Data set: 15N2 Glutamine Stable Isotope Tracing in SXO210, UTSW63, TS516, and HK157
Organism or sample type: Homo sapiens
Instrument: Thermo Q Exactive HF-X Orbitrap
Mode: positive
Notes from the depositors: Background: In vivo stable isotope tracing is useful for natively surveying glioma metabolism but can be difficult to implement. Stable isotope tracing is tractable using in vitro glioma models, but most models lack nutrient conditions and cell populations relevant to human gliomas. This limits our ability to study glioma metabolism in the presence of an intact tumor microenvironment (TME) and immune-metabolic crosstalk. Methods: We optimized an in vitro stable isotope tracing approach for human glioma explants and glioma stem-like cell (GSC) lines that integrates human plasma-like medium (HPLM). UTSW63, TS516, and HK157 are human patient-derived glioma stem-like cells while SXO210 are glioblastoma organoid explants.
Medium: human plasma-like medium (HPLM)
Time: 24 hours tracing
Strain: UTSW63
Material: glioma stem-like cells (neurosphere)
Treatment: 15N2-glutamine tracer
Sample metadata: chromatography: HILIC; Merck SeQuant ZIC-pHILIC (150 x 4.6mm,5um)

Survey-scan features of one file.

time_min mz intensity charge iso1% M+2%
1.19 330.335 4.9e5 - - -
1.19 738.445 4.4e5 - - -
1.21 300.289 1.3e7 1 14 -
1.21 217.106 4.2e6 - - -
1.21 356.351 6.3e5 - - -
1.21 340.195 5.1e5 - - -
1.21 361.125 3.9e5 - - -
1.21 264.179 3.9e5 - - -
1.21 358.367 3.3e5 - - -
1.23 323.169 2.0e6 1 15 -
1.23 229.142 1.2e6 1 10 -
1.23 111.044 3.2e5 - - -
1.25 173.080 2.4e6 - - -
1.25 155.070 5.7e5 - - -
1.25 664.217 5.1e5 1 41 65
1.25 454.387 3.7e5 1 39 -
1.27 261.132 1.2e6 1 14 -
1.27 426.356 8.7e5 1 35 -
1.27 564.357 5.0e5 - - -
1.27 608.383 4.1e5 - - -
1.27 662.220 3.8e5 1 28 -
1.27 207.076 3.5e5 - - -
1.27 218.109 3.2e5 - - -
1.27 628.240 3.2e5 - - -
1.29 272.258 7.5e7 - - -
1.29 109.101 8.6e5 - - -
1.29 428.372 7.9e5 1 28 -
1.29 345.151 6.0e5 - - -
1.29 520.330 5.7e5 1 35 -
1.29 648.377 3.6e5 - - -
1.29 560.325 3.4e5 - - -
1.29 791.560 3.3e5 - - -
1.31 172.132 1.3e6 - - -
1.31 400.340 4.6e5 - - -
1.31 254.247 3.8e5 - - -
1.32 258.278 6.5e5 - - -
1.32 272.266 6.5e5 - - -
1.34 273.261 1.2e7 1 5 -
1.34 476.305 7.1e5 - - -
1.34 122.096 6.2e5 - - -
